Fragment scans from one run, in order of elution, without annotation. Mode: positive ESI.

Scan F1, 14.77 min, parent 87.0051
75.9491 18
87.0050 100

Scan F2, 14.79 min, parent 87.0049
77.0043 8
83.5063 17
87.0062 100

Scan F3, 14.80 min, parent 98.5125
78.0012 9
82.9958 3
86.0065 5
87.0049 100
88.0081 3
90.9477 13
95.0112 6
96.0098 74
97.0094 7

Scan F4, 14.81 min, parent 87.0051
77.0029 52
78.0021 25
87.0040 100

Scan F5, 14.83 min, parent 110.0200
78.0000 14
86.0068 6
87.0048 100
88.0053 2
90.9468 4
95.0127 6
96.0097 71
97.0098 4
98.0148 11
99.0140 35
99.9486 3
105.0141 8
108.0181 3
110.0201 3

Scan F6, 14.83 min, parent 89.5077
78.0008 6
86.0074 10
87.0051 100

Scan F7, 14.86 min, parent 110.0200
78.0001 10
86.0073 6
87.0049 100
88.0054 3
95.0128 6
96.0099 70
97.0101 6
98.0148 13
99.0136 49
99.9482 3
105.0149 8
108.0193 4

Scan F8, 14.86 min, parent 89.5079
78.0003 9
82.9969 3
86.0075 10
87.0049 100

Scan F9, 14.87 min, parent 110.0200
77.9998 10
86.0072 9
87.0050 100
95.0122 5
96.0099 68
97.0106 6
98.0135 9
99.0136 36
99.9473 4
105.0154 9
108.0185 3
110.0210 4

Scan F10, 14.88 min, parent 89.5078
78.0006 7
86.0081 11
87.0050 100

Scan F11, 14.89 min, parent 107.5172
76.9857 5
77.0144 6
82.9807 6
84.0175 10
86.0072 100
87.0047 25
88.9531 13
93.0188 40
95.0114 66
96.0084 7
99.0139 6
105.0134 9
106.0125 8

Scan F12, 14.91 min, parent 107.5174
76.9992 13
82.9820 5
86.0067 100
87.0054 69
93.0211 33
95.0118 28
95.0301 8
96.0108 24
96.1126 10
98.0151 17
99.0117 11
99.1254 11
99.9482 9
104.0192 11

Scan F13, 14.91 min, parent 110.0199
77.0029 4
78.0003 14
86.0077 14
87.0051 100
88.0057 4
90.0083 2
90.9494 4
95.0107 4
96.0101 86
97.0104 10
98.0147 11
99.0135 63
99.9484 8
100.0104 2
105.0160 12
106.0135 3
108.0181 4
110.0197 3

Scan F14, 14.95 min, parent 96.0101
78.0014 8
86.0077 9
87.0056 100
90.9492 6
96.0102 60

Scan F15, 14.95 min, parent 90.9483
78.0022 5
81.0624 2
81.9389 4
87.0053 100
88.0209 2
90.9480 18

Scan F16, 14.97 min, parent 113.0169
79.0003 9
79.9976 7
84.0009 4
88.0056 42
88.9520 9
89.0032 21
90.9481 100
91.9484 3
92.9046 4
93.0206 5
97.0102 98
98.0065 35
100.0080 5
100.9448 28
101.0115 4
106.0148 30
107.0143 32
108.9598 13
109.0228 7

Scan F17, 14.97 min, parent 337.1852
94.0740 12
115.9914 11
130.9939 12
137.9807 11
141.9578 11
142.0096 13
142.9318 19
165.0051 11
168.9274 12
169.0488 11
184.9935 15
186.0195 14
186.9329 13
190.0130 11
196.0477 13
208.0078 16
212.8889 11
225.8630 13
249.0172 11
256.9122 17
258.9142 13
261.0266 13
299.8393 14
302.8553 11
307.3770 17
308.8849 12
309.3440 13
310.0065 16
310.8258 16
311.9256 16
317.8442 13
319.1968 12
326.3655 11
332.1091 13
335.1130 23
335.1650 100

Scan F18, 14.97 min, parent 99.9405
78.0017 8
87.0054 100
88.0036 3
90.9479 5
96.0102 47
97.0118 5
98.0076 3

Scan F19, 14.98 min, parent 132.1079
74.9376 7
86.0629 8
86.0977 98
87.0032 9
87.1012 15
89.9632 6
90.9060 31
90.9486 100
92.9027 10
97.0096 18
97.9685 12
100.9456 21
102.9475 7
103.0177 8
106.0203 13
107.0132 8
107.9507 14
108.9627 8
110.9569 8
111.9678 5
113.9636 91
115.9608 21
116.9720 12
117.0429 8
118.9818 6
119.0113 5
119.9705 10
120.0229 11
121.9685 9
122.0193 6
122.9626 6
123.0349 7
125.9591 9
130.0877 7
130.1174 5

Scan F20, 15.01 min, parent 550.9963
74.9337 13
115.9585 12
133.9701 68
135.9675 10
185.9505 28
194.9731 10
202.9685 8
212.9165 9
229.9210 23
247.9290 12
297.9314 12
300.8439 8
320.7729 10
321.9310 14
342.9117 10
359.2088 11
446.6905 12
459.7875 11
493.4111 9
497.4747 10
498.2577 11
505.9663 10
508.9776 16
509.9876 16
510.4751 11
525.9955 18
526.4921 15
526.6105 10
526.9915 100
527.4957 61
527.9928 38
528.5000 12
531.4841 11
532.8480 10
536.9948 25
537.4925 12

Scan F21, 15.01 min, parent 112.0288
78.0010 12
87.0052 100
88.0055 15
90.9476 16
96.0105 44
97.0095 24
98.0074 5
99.0145 8
99.9489 28
100.9439 4
105.0165 4
106.0159 12
107.0127 3
109.9439 4

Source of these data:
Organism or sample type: Mus musculus
MS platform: maXis
Preparation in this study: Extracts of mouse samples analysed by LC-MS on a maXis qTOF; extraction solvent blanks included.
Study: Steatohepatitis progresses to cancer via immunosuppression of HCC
